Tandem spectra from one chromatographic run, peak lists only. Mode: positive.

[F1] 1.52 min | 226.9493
mz=97.075 int=32
mz=97.091 int=29
mz=98.901 int=32
mz=108.986 int=205
mz=110.060 int=79
mz=124.038 int=44
mz=138.974 int=50
mz=158.965 int=999
mz=159.970 int=42
mz=176.980 int=103
mz=194.101 int=58
mz=196.114 int=47
mz=225.201 int=52
mz=225.228 int=61

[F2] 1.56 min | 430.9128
mz=110.070 int=79
mz=115.085 int=80
mz=130.049 int=97
mz=146.059 int=389
mz=147.076 int=338
mz=149.023 int=304
mz=159.094 int=76
mz=170.057 int=79
mz=188.071 int=999
mz=189.073 int=103
mz=205.096 int=200
mz=227.080 int=142
mz=244.128 int=442
mz=245.132 int=90

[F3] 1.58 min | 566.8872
mz=109.098 int=109
mz=144.078 int=157
mz=175.086 int=93
mz=177.051 int=82
mz=188.071 int=999
mz=189.073 int=89
mz=205.096 int=360
mz=226.067 int=77
mz=319.038 int=82
mz=325.053 int=87
mz=364.120 int=78
mz=469.026 int=89
mz=491.955 int=77
mz=563.285 int=82

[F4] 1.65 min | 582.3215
mz=129.101 int=999
mz=132.099 int=157
mz=136.061 int=193
mz=144.079 int=406
mz=145.084 int=90
mz=161.105 int=98
mz=188.069 int=124
mz=227.080 int=103
mz=245.077 int=90
mz=250.072 int=131
mz=255.111 int=93
mz=353.264 int=103
mz=375.130 int=85
mz=582.328 int=570

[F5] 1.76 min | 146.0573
mz=103.052 int=81
mz=115.054 int=967
mz=116.057 int=246
mz=117.055 int=999
mz=118.064 int=788
mz=119.056 int=77
mz=121.028 int=72
mz=126.045 int=72
mz=127.053 int=96
mz=128.049 int=222
mz=142.064 int=276
mz=143.072 int=685
mz=144.080 int=917
mz=146.060 int=252

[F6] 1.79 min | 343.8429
mz=95.059 int=61
mz=110.070 int=999
mz=116.069 int=101
mz=120.079 int=165
mz=130.063 int=336
mz=147.111 int=136
mz=153.064 int=87
mz=155.081 int=201
mz=159.091 int=63
mz=201.122 int=89
mz=217.133 int=86
mz=244.165 int=207
mz=284.139 int=154
mz=323.142 int=68

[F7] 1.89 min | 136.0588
mz=96.042 int=84
mz=98.097 int=84
mz=98.952 int=98
mz=105.044 int=81
mz=106.027 int=138
mz=106.956 int=67
mz=108.951 int=65
mz=117.055 int=126
mz=118.918 int=51
mz=119.035 int=999
mz=126.959 int=93
mz=136.060 int=665

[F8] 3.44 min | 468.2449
mz=110.070 int=428
mz=129.100 int=550
mz=147.076 int=417
mz=181.097 int=615
mz=182.099 int=368
mz=183.150 int=371
mz=217.119 int=999
mz=229.099 int=931
mz=244.129 int=558
mz=266.124 int=368
mz=314.171 int=466
mz=444.220 int=411
mz=465.246 int=674
mz=465.282 int=382

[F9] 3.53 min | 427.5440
mz=101.069 int=114
mz=217.118 int=518
mz=244.129 int=215
mz=269.106 int=159
mz=296.161 int=153
mz=314.171 int=312
mz=324.654 int=134
mz=356.181 int=103
mz=366.174 int=128
mz=380.171 int=588
mz=380.673 int=281
mz=397.166 int=103
mz=422.214 int=999
mz=422.883 int=376

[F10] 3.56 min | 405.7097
mz=119.047 int=60
mz=129.101 int=134
mz=136.074 int=999
mz=137.078 int=89
mz=147.043 int=86
mz=147.075 int=116
mz=181.098 int=160
mz=240.133 int=56
mz=244.129 int=511
mz=245.131 int=63
mz=292.129 int=71
mz=391.196 int=61
mz=397.197 int=56
mz=405.711 int=299

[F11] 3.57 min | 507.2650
mz=110.070 int=136
mz=129.101 int=69
mz=147.112 int=18
mz=226.155 int=19
mz=244.128 int=24
mz=244.165 int=173
mz=245.168 int=14
mz=266.159 int=28
mz=312.151 int=21
mz=371.690 int=19
mz=395.203 int=17
mz=434.216 int=19
mz=488.288 int=21
mz=507.266 int=999

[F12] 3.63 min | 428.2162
mz=217.118 int=293
mz=269.106 int=123
mz=296.160 int=107
mz=314.171 int=206
mz=324.656 int=72
mz=356.180 int=85
mz=380.172 int=534
mz=380.673 int=194
mz=381.172 int=71
mz=397.165 int=69
mz=422.214 int=999
mz=422.882 int=275
mz=423.216 int=97
mz=428.217 int=96

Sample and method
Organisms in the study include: Xenorhabdus, Photorhabdus
MS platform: impact
Preparation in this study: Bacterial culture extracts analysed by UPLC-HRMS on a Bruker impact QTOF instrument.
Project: Xenorhabdus Photorhabdus GoetheUni
